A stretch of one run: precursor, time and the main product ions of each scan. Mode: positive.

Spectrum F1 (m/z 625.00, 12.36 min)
- Top (over 50%): 612.413, 549.488, 612.914
- High (15 to 50%): 617.461, 445.365, 573.435, 279.094, 201.047, 485.381, 613.417

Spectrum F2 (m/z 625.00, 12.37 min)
- Top (over 50%): 612.412, 612.915, 549.488
- High (15 to 50%): 573.435, 617.461, 445.366, 201.047, 279.094, 483.369, 485.382

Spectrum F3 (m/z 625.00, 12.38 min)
- Top (over 50%): 612.413, 612.914, 549.487
- High (15 to 50%): 485.381, 529.408, 573.434, 279.093, 483.368, 201.047, 613.416

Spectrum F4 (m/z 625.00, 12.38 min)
- Top (over 50%): 612.413, 612.914, 549.488
- High (15 to 50%): 485.381, 529.408, 441.354, 573.435, 279.094, 201.047, 613.417

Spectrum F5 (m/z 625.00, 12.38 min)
- Top (over 50%): 612.413, 612.915, 549.488, 485.381
- High (15 to 50%): 529.408, 441.355, 279.094, 201.047, 613.417, 483.368

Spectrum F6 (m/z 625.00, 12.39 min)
- Top (over 50%): 612.413, 612.915, 549.488, 485.381
- High (15 to 50%): 441.355, 529.408, 279.094, 483.368, 613.416, 201.047

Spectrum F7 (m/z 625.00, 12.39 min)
- Top (over 50%): 612.414, 612.915, 550.629, 549.488, 485.382
- High (15 to 50%): 441.355, 483.368, 397.222, 279.095, 201.047

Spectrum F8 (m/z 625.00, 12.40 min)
- Top (over 50%): 550.629, 612.412
- High (15 to 50%): 612.915, 483.368, 397.222, 551.632, 549.488, 227.128, 415.233, 441.354

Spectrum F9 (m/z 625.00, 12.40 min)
- Top (over 50%): 550.629
- High (15 to 50%): 551.632, 483.368, 612.413, 397.222, 415.233, 227.128, 612.915, 505.350, 549.488

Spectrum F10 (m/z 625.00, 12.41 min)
- Top (over 50%): 550.629
- High (15 to 50%): 551.632, 483.369, 397.222, 415.234, 227.128, 612.413, 505.350
- Mid (4 to 15%): 171.102, 612.916

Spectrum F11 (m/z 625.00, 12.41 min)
- Top (over 50%): 550.629
- High (15 to 50%): 551.632, 483.369, 397.223, 415.233, 227.128, 505.350
- Mid (4 to 15%): 612.413, 171.102, 612.915

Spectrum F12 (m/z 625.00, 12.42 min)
- Top (over 50%): 550.629
- High (15 to 50%): 551.632, 483.369, 397.222, 415.233, 227.128
- Mid (4 to 15%): 505.351, 612.413, 171.102, 346.311

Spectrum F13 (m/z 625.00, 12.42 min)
- Top (over 50%): 550.629
- High (15 to 50%): 551.632, 483.368, 397.223
- Mid (4 to 15%): 227.129, 415.233, 505.350, 346.311, 612.413, 171.102

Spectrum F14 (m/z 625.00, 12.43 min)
- Top (over 50%): 550.629
- High (15 to 50%): 551.632
- Mid (4 to 15%): 483.368, 397.222, 612.413, 346.311, 227.129, 415.233, 552.636, 505.350

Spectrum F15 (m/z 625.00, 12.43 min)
- Top (over 50%): 550.629
- High (15 to 50%): 551.632
- Mid (4 to 15%): 612.412, 346.311, 549.488, 256.264, 552.635, 483.368, 612.914, 397.222

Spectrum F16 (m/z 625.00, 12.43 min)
- Top (over 50%): 550.629
- High (15 to 50%): 551.632, 256.264
- Mid (4 to 15%): 612.412, 549.488, 612.915, 552.635, 346.311, 201.047, 279.094

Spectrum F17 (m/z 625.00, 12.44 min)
- Top (over 50%): 550.629
- High (15 to 50%): 551.632, 256.264, 612.412
- Mid (4 to 15%): 549.488, 612.915, 552.635, 279.094, 201.047, 257.268

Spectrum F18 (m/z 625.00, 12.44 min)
- Top (over 50%): 550.629
- High (15 to 50%): 256.264, 551.632, 612.413
- Mid (4 to 15%): 549.488, 612.914, 201.047, 552.635, 257.267, 279.094

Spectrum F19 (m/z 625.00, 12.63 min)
- Top (over 50%): 256.264, 338.342
- High (15 to 50%): 355.070, 201.046, 279.094, 549.488, 371.101, 362.341, 266.999, 100.076

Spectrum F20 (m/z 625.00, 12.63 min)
- Top (over 50%): 355.070, 256.263, 338.342, 371.101, 201.047, 279.094, 549.488
- High (15 to 50%): 267.000, 281.051, 356.070

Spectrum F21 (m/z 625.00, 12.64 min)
- Top (over 50%): 355.070, 371.101
- High (15 to 50%): 279.094, 201.046, 549.487, 266.999, 207.032, 281.051, 356.070, 256.264

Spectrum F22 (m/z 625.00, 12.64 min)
- Top (over 50%): 355.070, 371.101
- High (15 to 50%): 201.047, 279.093, 549.487, 266.999, 356.071, 281.051, 622.475, 207.032

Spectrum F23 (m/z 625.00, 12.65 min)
- Top (over 50%): 355.070, 371.102
- High (15 to 50%): 279.094, 622.476, 201.047, 549.487, 266.999, 356.071, 281.051, 207.033

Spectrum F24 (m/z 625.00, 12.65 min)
- Top (over 50%): 355.070, 622.476, 279.093, 201.046, 371.101, 549.487
- High (15 to 50%): 267.000, 604.454, 281.052, 100.076

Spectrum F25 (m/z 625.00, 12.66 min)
- Top (over 50%): 622.476, 355.070, 279.094, 201.047, 549.487, 604.454
- High (15 to 50%): 371.101, 100.076, 623.480, 267.000

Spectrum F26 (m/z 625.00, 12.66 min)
- Top (over 50%): 622.477, 201.047, 279.094
- High (15 to 50%): 604.455, 355.070, 549.487, 338.342, 623.480, 100.076, 543.425

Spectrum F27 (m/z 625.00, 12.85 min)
- Top (over 50%): 620.411, 201.047, 279.094, 620.913
- High (15 to 50%): 312.326, 100.077, 593.403, 549.489, 621.413, 413.324

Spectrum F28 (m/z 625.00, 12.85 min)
- Top (over 50%): 620.411, 620.911
- High (15 to 50%): 201.047, 279.094, 100.076, 336.326, 621.414, 549.489, 312.327, 593.403

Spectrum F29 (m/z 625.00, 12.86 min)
- Top (over 50%): 620.410, 620.911
- High (15 to 50%): 201.047, 336.326, 279.094, 621.413, 598.398, 100.076, 549.488, 598.899

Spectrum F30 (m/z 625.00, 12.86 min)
- Top (over 50%): 620.410, 620.912
- High (15 to 50%): 336.326, 279.094, 201.047, 598.398, 621.414, 100.076, 598.899
- Mid (4 to 15%): 423.216

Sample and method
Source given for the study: cover crops
Study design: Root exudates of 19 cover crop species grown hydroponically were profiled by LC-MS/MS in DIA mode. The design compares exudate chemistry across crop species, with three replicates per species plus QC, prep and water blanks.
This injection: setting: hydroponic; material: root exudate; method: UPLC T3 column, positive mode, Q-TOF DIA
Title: CoverCrop RootExudates LCMS/MS DIA
